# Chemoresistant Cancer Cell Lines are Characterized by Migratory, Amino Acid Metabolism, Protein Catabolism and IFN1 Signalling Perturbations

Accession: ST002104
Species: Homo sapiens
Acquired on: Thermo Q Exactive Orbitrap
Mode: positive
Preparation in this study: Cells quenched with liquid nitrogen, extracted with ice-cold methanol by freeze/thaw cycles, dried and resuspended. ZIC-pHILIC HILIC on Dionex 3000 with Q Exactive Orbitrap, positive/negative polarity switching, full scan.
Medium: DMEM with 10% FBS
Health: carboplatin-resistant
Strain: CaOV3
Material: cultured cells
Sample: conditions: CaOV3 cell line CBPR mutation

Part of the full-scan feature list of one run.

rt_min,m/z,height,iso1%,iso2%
14.80,146.0926,3.0e7,6,-
14.80,226.9047,2.1e7,-,-
14.81,228.9017,7.3e6,-,-
14.81,474.8364,5.6e6,-,-
14.83,476.3291,7.3e6,53,-
14.83,352.8319,5.9e6,-,-
14.84,188.9094,6.5e6,-,-
14.86,249.1575,1.2e7,16,-
14.86,386.1188,7.8e6,-,-
14.88,234.0772,1.6e7,8,5
14.89,475.3258,2.4e7,-,-
14.89,701.4933,1.1e7,-,-
14.95,203.0529,7.7e7,8,2
14.97,318.9700,6.9e6,-,-
15.00,306.9576,6.4e6,-,-
15.01,147.0766,2.5e8,6,1
15.01,169.0586,1.7e8,6,1
15.01,130.0501,9.8e7,6,1
15.01,248.9990,1.2e7,5,35
15.01,152.0320,8.2e6,-,-
15.01,198.0376,7.6e6,-,-
15.01,270.9809,7.0e6,-,-
15.03,191.0405,5.2e7,5,-
15.03,151.0480,1.1e7,7,-
15.03,213.0224,9.0e6,-,-
15.10,146.1178,1.1e7,-,-
15.12,148.0606,4.4e7,-,-
15.12,192.0246,2.7e7,6,-
15.12,249.9831,6.9e6,-,-
15.13,214.0064,2.1e7,7,-
15.13,271.9649,1.7e7,4,31
15.13,253.9988,7.4e6,-,-
15.16,90.0552,9.3e6,-,-
15.23,90.0552,8.4e6,-,-
15.27,244.8709,1.7e7,-,-
15.27,350.8349,9.2e6,-,-
15.27,286.8603,7.9e6,-,-
15.29,186.9123,1.8e7,-,-
15.29,284.8632,1.2e7,-,-
15.29,246.8679,1.1e7,-,-
15.29,130.1592,9.1e6,10,-
15.29,328.8531,7.5e6,-,-
15.30,120.9406,1.6e7,-,-
15.33,265.1117,2.0e8,12,4
15.33,122.0714,8.3e7,6,-
15.33,144.0479,2.8e7,7,6
15.33,140.0820,2.5e7,-,-
15.33,139.0980,1.9e7,-,-
15.33,302.8294,1.4e7,-,-
15.33,304.8264,1.3e7,-,-
15.33,163.0980,1.2e7,-,-
15.33,285.2412,1.0e7,42,-
15.33,362.7850,6.6e6,-,-
15.35,178.8991,2.1e7,-,-
15.35,236.8577,1.6e7,-,-
15.35,238.8548,1.5e7,-,-
15.35,180.8962,1.4e7,-,-
15.35,152.0708,7.9e6,-,-
15.36,104.1072,6.1e8,6,-
15.36,296.8133,1.0e7,-,-
15.36,294.8162,8.4e6,-,-
15.41,548.6116,5.7e6,-,-
15.42,428.6996,7.4e6,-,-
15.44,314.7793,3.2e7,-,-
15.44,254.8237,2.0e7,-,-
15.44,258.8177,1.3e7,-,-
15.44,488.6557,9.5e6,-,-
15.44,376.7321,6.7e6,-,-
15.45,140.9036,2.4e7,-,-
15.45,312.7823,2.1e7,-,-
15.45,374.7350,1.5e7,-,-
15.45,318.7734,7.2e6,-,-
15.47,196.8653,3.5e7,-,-
15.47,138.9065,3.4e7,-,-
15.47,198.8623,3.4e7,-,-
15.47,256.8207,2.7e7,-,-
15.47,316.7764,2.1e7,-,-
15.47,200.8593,1.2e7,-,-
15.48,372.7379,1.8e7,-,-
15.48,430.6967,1.6e7,-,-
15.48,432.6938,1.6e7,-,-
15.48,490.6527,1.1e7,-,-
15.48,370.7408,9.8e6,-,-
15.48,492.6498,6.8e6,-,-
15.50,434.6908,8.4e6,-,-
15.51,94.0653,6.0e6,11,-
15.53,137.0710,9.2e8,8,-
15.53,138.0684,7.4e6,-,-
15.64,244.8708,1.1e7,-,-
15.64,246.8678,8.4e6,-,-
15.65,475.3258,2.1e7,30,-
15.65,284.8633,1.1e7,-,-
15.65,249.1574,6.9e6,15,-
15.65,362.2414,6.5e6,-,-
15.65,328.8531,6.4e6,-,-
15.65,286.8602,6.3e6,-,-
15.67,186.9123,1.5e7,-,-
15.67,148.0039,8.3e6,-,-
15.67,350.8349,7.6e6,-,-
15.68,292.8764,2.1e7,4,30
15.68,226.9047,1.9e7,-,-
15.68,169.9860,1.1e7,-,-
15.68,270.8945,1.0e7,-,-
15.68,126.0222,8.3e6,-,-
15.68,332.8691,7.0e6,-,-
15.68,228.9017,5.9e6,-,-
15.70,500.8600,8.6e6,7,34
15.70,354.8768,8.5e6,-,-
15.70,398.8404,6.8e6,-,-
15.71,209.9788,6.0e6,-,-
15.76,331.9316,1.1e7,7,-
15.76,701.4932,6.5e6,-,-
15.77,159.9959,8.1e6,-,-
15.77,265.9599,6.2e6,-,-
15.77,539.9156,5.6e6,9,-
15.79,118.0613,3.5e7,3,-
15.82,106.0500,6.6e6,-,-
15.88,128.9536,3.4e8,-,-
15.88,548.8660,2.0e7,-,-
15.88,380.8749,1.7e7,4,-
15.89,168.9462,8.8e7,2,-
15.89,358.9186,1.7e7,-,-
15.89,486.8664,1.4e7,-,-
15.89,212.9359,1.4e7,-,-
15.89,274.9349,1.1e7,-,-
15.89,570.8473,9.7e6,-,-
15.89,1030.7779,6.5e6,-,-
15.89,1220.7253,5.6e6,21,-
15.91,234.9178,8.1e7,-,-
15.91,296.9182,4.0e7,4,-
15.91,1136.7429,6.8e6,-,-
15.91,192.0327,5.8e6,-,-
15.92,274.9103,4.7e7,3,2
15.92,340.8817,3.0e7,-,-
15.92,402.8823,1.7e7,6,-
15.92,442.9012,1.1e7,11,5
15.92,654.8295,7.8e6,-,-
15.94,464.8832,1.7e7,-,-
15.94,884.7942,1.1e7,-,-
15.95,380.9006,3.2e7,-,-
15.95,632.8474,1.8e7,-,-
15.95,610.8653,1.7e7,-,-
15.95,778.8296,1.3e7,-,-
15.95,968.7765,7.1e6,19,-
15.95,862.8120,6.8e6,-,-
15.95,1052.7606,5.6e6,21,-
15.97,526.8839,3.3e7,-,-
15.97,252.9284,1.5e7,-,-
15.97,424.8641,8.6e6,-,-
15.98,318.9000,3.9e7,-,-
15.98,694.8475,1.7e7,-,-
15.98,716.8296,1.6e7,-,-
15.98,946.7942,7.7e6,-,-
16.00,800.8119,1.4e7,-,-
16.03,446.8456,1.2e7,-,-
16.26,351.2505,2.2e7,37,-
16.27,156.0769,3.3e7,8,-
16.46,290.8843,5.6e6,-,-
16.50,250.8918,1.2e7,3,7
16.52,184.9202,1.4e7,-,-
16.55,144.9277,6.0e7,2,8
16.59,266.8657,7.6e6,-,-
16.64,200.8941,1.2e7,-,-
16.65,184.0735,1.2e7,-,-
16.72,160.9015,5.6e7,1,14
16.72,282.8396,7.7e6,-,-
16.81,216.8680,1.1e7,-,-
16.81,298.8135,9.4e6,-,-
16.81,360.8140,6.0e6,-,-
16.91,223.0749,8.9e6,9,5
16.94,337.1718,2.8e7,15,3
17.11,314.7874,1.4e7,-,-
17.13,232.8418,1.3e7,-,-
17.14,638.7008,1.1e7,9,51
17.17,738.6570,6.0e6,-,-
17.19,94.9298,4.5e7,-,-
17.19,343.0538,4.2e7,14,8
17.19,305.0980,3.3e7,13,2
17.19,178.8735,2.9e7,-,-
17.19,438.7885,1.0e7,-,-
17.19,538.7453,8.7e6,7,45
17.19,138.9196,5.8e6,-,-
17.19,378.7860,5.7e6,-,-
17.20,176.8755,1.3e8,-,-
17.20,276.8316,1.6e7,-,-
17.20,338.8320,1.1e7,4,32
17.22,376.7878,1.5e7,-,-
17.23,476.7446,9.4e6,-,-
17.25,316.7854,5.6e6,-,-
17.28,250.0510,2.0e7,9,9
17.34,613.1591,1.4e7,27,14
17.35,307.0834,1.3e7,28,-
17.35,491.2998,9.5e6,35,12
17.35,96.9280,7.5e6,-,-
17.78,359.2374,6.5e6,23,-
17.79,194.1025,1.3e7,7,-
18.95,324.8456,1.3e7,9,-
18.95,237.9113,1.0e7,-,-
18.97,146.9805,8.1e7,-,-
19.03,322.8472,9.6e6,-,-
19.03,145.9855,8.2e6,-,-
19.13,144.9823,1.8e8,-,-
19.13,233.9149,5.4e7,-,-
19.13,326.8438,6.4e6,7,-
19.15,103.9555,9.3e6,4,-
19.20,235.9131,4.7e7,6,-
19.21,205.1548,8.3e6,12,-
19.36,453.3438,3.8e7,-,-
19.38,679.5111,9.2e6,-,-
19.39,227.1755,3.9e7,13,-
19.39,470.3704,8.0e6,27,-
19.61,340.2595,7.9e7,10,-
19.61,454.3470,1.0e7,-,-
19.87,340.7610,3.3e7,-,-
19.87,373.2333,1.0e7,-,-
19.87,265.1118,6.4e6,-,-
19.89,118.0865,8.1e6,-,-
19.89,132.1021,6.3e6,-,-
20.17,360.0327,3.7e7,13,8
20.17,308.0911,1.7e7,-,-
20.20,681.1016,9.1e6,27,14
20.21,322.0768,2.4e8,13,3
20.21,212.0953,9.2e7,8,1
20.21,344.0587,3.9e7,13,3
20.21,665.1287,3.6e7,25,7
20.21,304.0664,8.7e6,12,-
20.21,367.1347,8.1e6,14,6
20.21,660.1732,7.2e6,26,9
20.21,339.1035,5.6e6,13,-
20.37,175.1443,1.6e7,10,-
20.57,203.1504,6.0e7,8,5
20.72,189.1599,4.3e7,10,1
21.11,246.1812,5.8e7,11,1
21.13,133.0973,3.9e7,6,-
21.13,116.0708,1.8e7,6,-
21.25,343.1446,1.5e7,10,-
21.36,161.1286,1.4e7,7,-
21.82,169.0949,6.6e6,-,-
21.85,147.1129,3.6e8,6,-
21.85,130.0864,7.4e7,6,-
21.85,293.2184,9.9e6,15,-
21.85,191.1029,8.3e6,9,-
23.07,175.1191,3.6e8,6,-
23.07,185.1274,7.9e6,-,-
27.03,130.9667,1.5e7,4,44
27.04,233.9149,3.0e7,5,91
27.06,212.0952,1.5e8,8,5
27.06,308.0911,4.0e7,11,4
27.06,237.9112,6.3e6,-,-
27.17,288.2534,9.5e6,16,-
27.17,276.1958,9.0e6,20,-
27.38,227.1755,2.6e8,13,-
27.38,471.3736,5.3e7,-,-
27.50,472.3765,9.2e6,14,-
27.52,453.3438,5.2e8,28,4
27.52,470.3704,2.1e8,-,-
27.52,696.5378,5.7e7,42,11
27.52,475.3258,7.5e6,-,-
27.55,679.5110,2.2e8,42,10
27.64,701.4931,1.3e7,48,14
27.67,453.8454,1.1e7,-,-
27.71,351.2505,5.8e6,41,-
27.73,341.2625,2.7e7,-,-
27.79,340.2595,2.7e8,40,-
28.63,103.9555,5.7e7,-,-
28.69,330.1237,7.2e6,-,-
28.74,144.9702,9.1e6,-,-
28.77,105.9537,2.9e7,-,-
28.83,145.0025,7.2e6,-,-
28.86,145.9792,1.1e7,-,-
28.86,146.9896,7.5e6,-,-
28.91,144.9823,1.5e9,4,1
28.91,105.9537,3.4e7,-,-
28.91,147.9836,3.0e7,-,-
28.91,121.9664,1.4e7,-,-
28.92,123.9645,6.0e6,-,-
28.97,144.9871,2.1e7,-,-
29.03,145.0043,7.0e6,-,-
29.12,145.0007,8.0e6,-,-
29.13,146.9804,6.6e8,-,-
29.13,103.9555,7.1e7,-,-
29.13,144.9939,1.4e7,-,-
29.15,144.9976,8.8e6,-,-
29.27,144.9627,8.2e6,-,-
29.47,144.9632,6.5e6,-,-
29.50,145.0043,6.7e6,-,-
29.65,145.0024,9.2e6,-,-
29.68,144.9636,5.6e6,-,-
29.70,145.0042,6.0e6,-,-
30.85,145.0014,5.6e6,-,-
